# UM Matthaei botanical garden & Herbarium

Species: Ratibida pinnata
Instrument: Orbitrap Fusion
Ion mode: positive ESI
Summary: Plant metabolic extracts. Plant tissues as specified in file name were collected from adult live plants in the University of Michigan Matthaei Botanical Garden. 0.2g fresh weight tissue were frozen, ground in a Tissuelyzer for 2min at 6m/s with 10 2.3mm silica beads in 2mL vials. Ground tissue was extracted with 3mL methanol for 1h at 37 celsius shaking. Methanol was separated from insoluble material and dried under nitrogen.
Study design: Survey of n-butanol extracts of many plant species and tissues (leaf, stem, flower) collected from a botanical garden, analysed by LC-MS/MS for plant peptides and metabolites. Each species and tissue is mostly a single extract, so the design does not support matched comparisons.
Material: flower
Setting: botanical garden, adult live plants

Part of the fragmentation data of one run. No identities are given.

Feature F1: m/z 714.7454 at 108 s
m/z (Th) & Abund \\
678.4430 & 6 \\
554.2377 & 6 \\
511.1207 & 5 \\
407.4359 & 6 \\
290.8484 & 12 \\
274.8733 & 100 \\
274.8428 & 5 \\
258.8995 & 58 \\
242.9252 & 8 \\
206.8859 & 25 \\
198.9994 & 5 \\
190.9115 & 46 \\
181.8483 & 5 \\
133.9585 & 5 \\
130.0391 & 5 \\
122.9248 & 79 \\
70.9032 & 4 \\

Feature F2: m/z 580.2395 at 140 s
m/z (Th) & Abund \\
580.2411 & 18 \\
418.1840 & 5 \\
335.2859 & 5 \\
335.2354 & 11 \\
335.2002 & 6 \\
266.0128 & 4 \\
264.8190 & 3 \\
222.1125 & 100 \\
161.0598 & 4 \\
93.0046 & 3 \\

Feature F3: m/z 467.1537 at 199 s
m/z (Th) & Abund \\
365.1571 & 15 \\
347.4176 & 15 \\
335.2456 & 46 \\
335.2043 & 29 \\
305.1360 & 100 \\
292.7679 & 16 \\
275.1252 & 27 \\
151.0741 & 14 \\
94.9255 & 12 \\
80.9637 & 12 \\

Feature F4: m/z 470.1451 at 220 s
m/z (Th) & Abund \\
470.1454 & 100 \\
427.5248 & 1 \\
426.1520 & 2 \\
424.1389 & 1 \\
355.0815 & 11 \\
331.0818 & 2 \\
308.1553 & 3 \\
307.1508 & 1 \\
298.1819 & 1 \\
274.8791 & 1 \\

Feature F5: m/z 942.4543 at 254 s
m/z (Th) & Abund \\
301.1651 & 15 \\
283.1536 & 15 \\
257.1384 & 100 \\
221.1167 & 5 \\

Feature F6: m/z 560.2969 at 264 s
m/z (Th) & Abund \\
560.2966 & 12 \\
516.3069 & 100 \\
457.2333 & 35 \\
95.0608 & 5 \\

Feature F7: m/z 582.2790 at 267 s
m/z (Th) & Abund \\
582.2807 & 41 \\
495.2101 & 100 \\
470.8037 & 7 \\
446.7017 & 7 \\
442.2498 & 6 \\
416.2557 & 19 \\
335.2920 & 10 \\
335.2591 & 9 \\
101.0155 & 6 \\

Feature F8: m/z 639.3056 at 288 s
m/z (Th) & Abund \\
639.3045 & 100 \\
621.2882 & 3 \\
610.9208 & 2 \\
389.1485 & 31 \\
389.1030 & 3 \\
385.1522 & 6 \\
371.1378 & 30 \\
371.0936 & 2 \\
367.1431 & 20 \\
343.1417 & 7 \\
338.1641 & 2 \\
325.1314 & 7 \\
311.1171 & 4 \\
281.1416 & 2 \\
269.1053 & 3 \\
251.0941 & 5 \\
219.0178 & 3 \\
214.2265 & 2 \\
177.0068 & 7 \\
158.9963 & 15 \\
135.1156 & 2 \\

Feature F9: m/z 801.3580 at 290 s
m/z (Th) & Abund \\
801.3641 & 16 \\
795.5049 & 4 \\
782.7206 & 3 \\
746.2284 & 6 \\
487.1840 & 16 \\
469.1746 & 100 \\
397.1559 & 6 \\
385.1522 & 6 \\
367.1429 & 12 \\
349.1324 & 8 \\
343.1421 & 7 \\
335.2441 & 3 \\
325.1344 & 4 \\
308.9066 & 3 \\
103.0415 & 3 \\

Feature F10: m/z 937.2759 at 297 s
m/z (Th) & Abund \\
835.2250 & 6 \\
751.1969 & 8 \\
696.5468 & 5 \\
653.5606 & 5 \\
647.9435 & 5 \\
500.4215 & 4 \\
445.1114 & 9 \\
427.1018 & 91 \\
409.0915 & 58 \\
391.0825 & 18 \\
379.0811 & 30 \\
355.1194 & 9 \\
355.0815 & 17 \\
337.1064 & 8 \\
337.0703 & 9 \\
335.3828 & 5 \\
335.3476 & 6 \\
325.1072 & 50 \\
325.0704 & 22 \\
201.0547 & 19 \\
179.0703 & 8 \\
177.0547 & 100 \\
175.0386 & 18 \\
165.0545 & 6 \\
149.0596 & 12 \\
147.0442 & 5 \\
145.0287 & 9 \\
133.0283 & 9 \\

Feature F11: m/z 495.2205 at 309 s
m/z (Th) & Abund \\
495.2162 & 100 \\
451.2302 & 2 \\
435.2001 & 31 \\
391.2093 & 28 \\
250.7618 & 2 \\

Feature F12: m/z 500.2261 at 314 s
m/z (Th) & Abund \\
500.2195 & 7 \\
411.1456 & 3 \\
385.1621 & 100 \\
382.1297 & 3 \\
372.1501 & 3 \\
359.1479 & 3 \\
336.1283 & 4 \\
320.0849 & 7 \\
311.0947 & 3 \\
170.0813 & 34 \\
164.0683 & 7 \\
164.0425 & 17 \\
163.0390 & 37 \\
83.0498 & 27 \\
69.0343 & 4 \\
55.0550 & 3 \\

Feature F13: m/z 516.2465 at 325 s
m/z (Th) & Abund \\
516.2434 & 35 \\
434.2067 & 7 \\
233.1538 & 5 \\
223.0958 & 3 \\
152.0568 & 100 \\
83.0497 & 16 \\

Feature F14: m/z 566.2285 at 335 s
m/z (Th) & Abund \\
566.2284 & 30 \\
525.2010 & 11 \\
499.2216 & 40 \\
481.2102 & 11 \\
480.2266 & 4 \\
457.2111 & 100 \\
439.2003 & 24 \\

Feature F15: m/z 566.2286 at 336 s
m/z (Th) & Abund \\
566.2289 & 75 \\
558.9150 & 7 \\
557.9426 & 7 \\
525.2034 & 7 \\
499.2227 & 39 \\
481.2079 & 12 \\
457.2104 & 100 \\
439.2018 & 22 \\
388.1828 & 9 \\
253.2409 & 6 \\
243.0189 & 7 \\
230.1590 & 10 \\
229.1549 & 8 \\
214.0707 & 7 \\
146.1897 & 5 \\
145.9822 & 6 \\
119.0828 & 6 \\
83.9749 & 7 \\
83.0498 & 7 \\

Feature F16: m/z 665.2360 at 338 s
m/z (Th) & Abund \\
472.4449 & 4 \\
455.9348 & 4 \\
437.1616 & 6 \\
426.7523 & 4 \\
387.1778 & 100 \\
365.1968 & 5 \\
301.0466 & 71 \\
283.0667 & 3 \\
283.0361 & 65 \\
251.0638 & 75 \\
233.0533 & 7 \\
221.0548 & 4 \\

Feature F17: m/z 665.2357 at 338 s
m/z (Th) & Abund \\
536.2563 & 5 \\
444.6752 & 7 \\
437.1629 & 9 \\
387.1776 & 100 \\
387.1292 & 10 \\
333.9848 & 5 \\
301.0464 & 98 \\
283.0363 & 63 \\
251.0638 & 88 \\
233.0543 & 9 \\
75.0197 & 4 \\
66.0698 & 4 \\

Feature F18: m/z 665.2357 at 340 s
m/z (Th) & Abund \\
437.1590 & 7 \\
387.1778 & 57 \\
301.0468 & 100 \\
283.0357 & 42 \\
251.0640 & 74 \\
233.0531 & 5 \\

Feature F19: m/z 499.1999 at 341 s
m/z (Th) & Abund \\
499.2009 & 99 \\
481.1388 & 11 \\
335.4033 & 7 \\
335.3666 & 12 \\
319.0810 & 19 \\
249.9658 & 4 \\
233.1527 & 5 \\
227.0826 & 4 \\
217.0823 & 4 \\
216.8035 & 4 \\
215.1430 & 4 \\
163.0391 & 100 \\
123.0558 & 6 \\
112.8901 & 3 \\
88.0516 & 3 \\
72.9878 & 3 \\

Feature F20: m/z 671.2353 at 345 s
m/z (Th) & Abund \\
671.2347 & 79 \\
509.1821 & 100 \\
463.1776 & 6 \\
447.1793 & 8 \\
387.1776 & 18 \\
335.3938 & 8 \\
335.3556 & 6 \\

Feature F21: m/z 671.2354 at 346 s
m/z (Th) & Abund \\
671.2344 & 79 \\
509.1817 & 100 \\
463.1763 & 5 \\
447.1808 & 7 \\
387.1780 & 22 \\

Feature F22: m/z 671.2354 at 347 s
m/z (Th) & Abund \\
671.2356 & 88 \\
606.1826 & 6 \\
509.1821 & 100 \\
463.1782 & 12 \\
447.1825 & 12 \\
407.9354 & 7 \\
387.1785 & 20 \\
277.8910 & 5 \\
227.1973 & 6 \\
104.9352 & 5 \\
89.9768 & 6 \\
74.1034 & 5 \\
55.9597 & 4 \\

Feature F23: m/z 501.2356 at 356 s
m/z (Th) & Abund \\
501.2352 & 20 \\
419.1922 & 12 \\
365.1952 & 7 \\
265.1434 & 4 \\
247.1329 & 4 \\
223.0967 & 6 \\
219.1377 & 3 \\
137.0459 & 100 \\
83.0497 & 20 \\

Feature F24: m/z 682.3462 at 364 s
m/z (Th) & Abund \\
682.3435 & 22 \\
566.2989 & 19 \\
550.3031 & 100 \\
545.5633 & 6 \\
515.6100 & 6 \\
397.2068 & 6 \\
328.0001 & 6 \\
279.8982 & 6 \\
250.8949 & 6 \\
152.0560 & 6 \\
141.1172 & 5 \\
65.9223 & 4 \\
56.9637 & 5 \\

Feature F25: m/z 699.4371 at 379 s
m/z (Th) & Abund \\
699.4351 & 13 \\
410.2205 & 5 \\
387.2057 & 65 \\
369.1949 & 100 \\
351.1846 & 5 \\
269.1062 & 4 \\

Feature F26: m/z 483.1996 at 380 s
m/z (Th) & Abund \\
483.1989 & 100 \\
439.1363 & 5 \\
437.6827 & 5 \\
412.1449 & 4 \\
341.2577 & 4 \\
237.2672 & 3 \\
237.0734 & 47 \\
173.9391 & 4 \\
139.0369 & 5 \\
96.0580 & 4 \\
83.0496 & 6 \\
69.0344 & 3 \\
56.9339 & 4 \\

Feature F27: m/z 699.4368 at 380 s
m/z (Th) & Abund \\
699.4345 & 11 \\
650.4213 & 4 \\
410.2244 & 7 \\
387.2056 & 72 \\
369.1949 & 100 \\
307.3711 & 3 \\
287.1178 & 4 \\
269.1081 & 4 \\
94.8747 & 3 \\

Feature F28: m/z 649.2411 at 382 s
m/z (Th) & Abund \\
649.2407 & 100 \\
631.2313 & 54 \\
531.1766 & 7 \\
316.2716 & 5 \\
267.0415 & 6 \\
113.0587 & 5 \\
82.9299 & 5 \\
80.9563 & 4 \\

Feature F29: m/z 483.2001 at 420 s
m/z (Th) & Abund \\
483.1989 & 100 \\
390.0201 & 4 \\
237.0733 & 35 \\
139.0368 & 7 \\
94.0539 & 4 \\
82.9349 & 5 \\
82.9283 & 5 \\
65.9995 & 3 \\
65.0907 & 4 \\
56.9265 & 3 \\

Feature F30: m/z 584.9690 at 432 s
m/z (Th) & Abund \\
584.9670 & 100 \\
558.4691 & 8 \\
424.7032 & 7 \\
364.3894 & 7 \\
312.9142 & 8 \\
82.9533 & 6 \\
70.8917 & 6 \\
61.0060 & 7 \\

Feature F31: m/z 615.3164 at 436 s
m/z (Th) & Abund \\
615.3134 & 100 \\
571.3240 & 12 \\
555.2908 & 5 \\
553.3125 & 7 \\
511.3022 & 5 \\
493.2971 & 3 \\
379.6574 & 3 \\
365.1592 & 15 \\
347.1467 & 8 \\
262.7832 & 2 \\
217.2385 & 3 \\
202.1211 & 2 \\
191.9980 & 2 \\
83.8673 & 2 \\
82.9234 & 2 \\

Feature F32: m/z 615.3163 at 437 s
m/z (Th) & Abund \\
615.3163 & 100 \\
571.3218 & 14 \\
553.3146 & 11 \\
529.4999 & 6 \\
369.3359 & 8 \\
365.1580 & 10 \\
184.8446 & 7 \\
179.9554 & 7 \\
117.0042 & 6 \\
114.0905 & 6 \\
95.0859 & 10 \\
67.0709 & 5 \\

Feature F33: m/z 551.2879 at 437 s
m/z (Th) & Abund \\
551.2842 & 100 \\
464.8217 & 8 \\
349.9228 & 5 \\
327.1453 & 64 \\
265.1801 & 16 \\
211.1340 & 6 \\
162.0339 & 6 \\
137.0461 & 45 \\
135.0805 & 10 \\
113.8422 & 5 \\
109.1014 & 5 \\
96.0764 & 5 \\
82.9230 & 8 \\

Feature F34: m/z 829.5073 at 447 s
m/z (Th) & Abund \\
829.5076 & 100 \\
703.4020 & 3 \\
551.2845 & 10 \\
519.2931 & 30 \\
471.7953 & 2 \\
372.8358 & 2 \\
364.1897 & 2 \\
333.2036 & 7 \\
184.8033 & 2 \\
184.0739 & 4 \\

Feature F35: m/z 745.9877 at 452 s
m/z (Th) & Abund \\
678.9251 & 14 \\
664.9102 & 100 \\
650.8942 & 54 \\
632.8834 & 59 \\
622.8588 & 11 \\
604.8446 & 30 \\
333.2457 & 6 \\
280.1184 & 6 \\
184.0737 & 19 \\
174.0546 & 6 \\
89.0604 & 6 \\

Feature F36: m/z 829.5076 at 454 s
m/z (Th) & Abund \\
829.5077 & 100 \\
770.6190 & 2 \\
749.7222 & 1 \\
747.6158 & 2 \\
731.4368 & 3 \\
712.3898 & 1 \\
667.4576 & 2 \\
551.2839 & 14 \\
525.6802 & 1 \\
519.2933 & 28 \\
453.2072 & 2 \\
446.2363 & 1 \\
335.2578 & 1 \\
333.2023 & 11 \\
324.1001 & 1 \\
192.2009 & 1 \\
185.0799 & 1 \\
184.0739 & 5 \\
127.0395 & 1 \\
121.1003 & 1 \\
97.0289 & 2 \\
95.0859 & 1 \\
91.0396 & 1 \\
61.0290 & 1 \\

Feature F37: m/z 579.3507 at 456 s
m/z (Th) & Abund \\
579.3495 & 48 \\
547.3248 & 9 \\
514.9477 & 100 \\
513.3192 & 3 \\
447.2719 & 23 \\
429.2616 & 5 \\
413.2649 & 5 \\
357.2032 & 3 \\
347.2188 & 6 \\
293.1354 & 18 \\
279.1576 & 3 \\
263.1606 & 4 \\
261.1100 & 9 \\
259.1314 & 9 \\
257.1517 & 4 \\
247.1667 & 6 \\
245.1153 & 4 \\
243.1351 & 4 \\
193.0841 & 7 \\
189.0892 & 4 \\
179.1047 & 10 \\
161.0575 & 20 \\

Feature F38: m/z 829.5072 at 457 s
m/z (Th) & Abund \\
829.5068 & 100 \\
731.4379 & 3 \\
551.2827 & 18 \\
519.2933 & 24 \\
489.8215 & 1 \\
481.1057 & 1 \\
453.2092 & 1 \\
335.2578 & 2 \\
333.2038 & 6 \\
321.8208 & 1 \\
243.0854 & 1 \\
201.0969 & 1 \\
185.0424 & 1 \\
184.0735 & 4 \\
132.0664 & 1 \\
91.0396 & 1 \\

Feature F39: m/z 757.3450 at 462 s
m/z (Th) & Abund \\
185.0769 & 13 \\
184.0734 & 100 \\

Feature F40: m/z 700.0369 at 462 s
m/z (Th) & Abund \\
636.9685 & 11 \\
618.9580 & 26 \\
604.9420 & 23 \\
590.9265 & 100 \\
572.9157 & 6 \\
560.9147 & 6 \\
184.0733 & 17 \\

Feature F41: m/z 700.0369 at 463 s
m/z (Th) & Abund \\
636.9669 & 11 \\
618.9576 & 24 \\
604.9420 & 20 \\
590.9263 & 100 \\
572.9146 & 6 \\
560.9152 & 7 \\
184.0732 & 13 \\

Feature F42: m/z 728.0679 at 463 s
m/z (Th) & Abund \\
689.2670 & 4 \\
687.4448 & 11 \\
686.4440 & 19 \\
648.7617 & 4 \\
644.1475 & 4 \\
636.9690 & 25 \\
622.9509 & 6 \\
618.9571 & 46 \\
604.9395 & 34 \\
595.5265 & 4 \\
591.0198 & 6 \\
590.9263 & 100 \\
590.8365 & 6 \\
587.4988 & 13 \\
572.9169 & 4 \\
533.1121 & 4 \\
425.0347 & 4 \\
260.2373 & 4 \\
257.3030 & 4 \\
184.0740 & 6 \\
138.0914 & 12 \\
126.0920 & 4 \\
120.8577 & 4 \\
107.0860 & 4 \\
105.0703 & 3 \\

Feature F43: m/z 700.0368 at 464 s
m/z (Th) & Abund \\
636.9706 & 10 \\
618.9572 & 22 \\
604.9424 & 20 \\
590.9269 & 100 \\
572.9131 & 9 \\
560.9158 & 5 \\
184.0735 & 24 \\

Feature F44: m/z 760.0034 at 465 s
m/z (Th) & Abund \\
678.9243 & 100 \\
664.9087 & 16 \\
650.8929 & 28 \\
632.8826 & 36 \\
622.8679 & 3 \\
620.8824 & 5 \\
604.8515 & 9 \\
602.8722 & 7 \\
185.0769 & 7 \\
184.0733 & 41 \\

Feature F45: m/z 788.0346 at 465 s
m/z (Th) & Abund \\
680.9220 & 6 \\
678.9243 & 100 \\
664.9104 & 11 \\
650.8934 & 12 \\
632.8819 & 16 \\
185.0767 & 6 \\
184.0734 & 88 \\

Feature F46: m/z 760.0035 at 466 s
m/z (Th) & Abund \\
678.9243 & 100 \\
664.9087 & 22 \\
650.8931 & 37 \\
632.8831 & 40 \\
622.8620 & 3 \\
620.8829 & 5 \\
604.8521 & 9 \\
602.8732 & 7 \\
186.0788 & 4 \\
185.0768 & 11 \\
184.0734 & 56 \\

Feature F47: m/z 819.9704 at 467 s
m/z (Th) & Abund \\
788.9286 & 6 \\
774.9119 & 15 \\
770.9175 & 15 \\
756.9016 & 100 \\
742.8855 & 6 \\
738.8907 & 47 \\
728.8701 & 19 \\
726.8909 & 4 \\
724.8734 & 5 \\
710.8596 & 51 \\
692.8489 & 21 \\
184.0735 & 6 \\

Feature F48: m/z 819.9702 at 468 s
m/z (Th) & Abund \\
774.9117 & 12 \\
770.9190 & 10 \\
756.9019 & 100 \\
747.6682 & 5 \\
742.8862 & 6 \\
738.8904 & 54 \\
728.8707 & 20 \\
724.8778 & 9 \\
710.8599 & 72 \\
692.8454 & 26 \\
650.4374 & 4 \\
302.7021 & 3 \\
184.0734 & 97 \\
149.8625 & 3 \\
104.0358 & 3 \\
86.0972 & 3 \\

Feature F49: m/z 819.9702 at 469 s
m/z (Th) & Abund \\
788.9299 & 3 \\
774.9144 & 16 \\
770.9166 & 11 \\
756.9019 & 100 \\
742.8867 & 11 \\
738.8907 & 46 \\
728.8705 & 27 \\
724.8758 & 8 \\
710.8597 & 73 \\
692.8491 & 25 \\
184.0735 & 21 \\

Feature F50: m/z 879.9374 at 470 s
m/z (Th) & Abund \\
830.8770 & 14 \\
816.8647 & 28 \\
798.8580 & 100 \\
788.8377 & 31 \\
784.8437 & 7 \\
770.8282 & 15 \\
752.8287 & 4 \\
691.4067 & 5 \\
454.1170 & 4 \\
406.9210 & 4 \\
328.0438 & 3 \\
184.0728 & 4 \\

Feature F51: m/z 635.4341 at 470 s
m/z (Th) & Abund \\
369.2251 & 4 \\
339.2149 & 4 \\
325.1981 & 4 \\
293.1725 & 3 \\
285.1671 & 6 \\
255.1570 & 6 \\
253.1408 & 34 \\
251.1243 & 3 \\
239.1250 & 25 \\
223.1302 & 77 \\
209.1142 & 11 \\
207.0990 & 39 \\
193.1199 & 35 \\
179.1040 & 33 \\
177.0884 & 100 \\
163.0728 & 21 \\
131.1067 & 6 \\
59.0500 & 5 \\
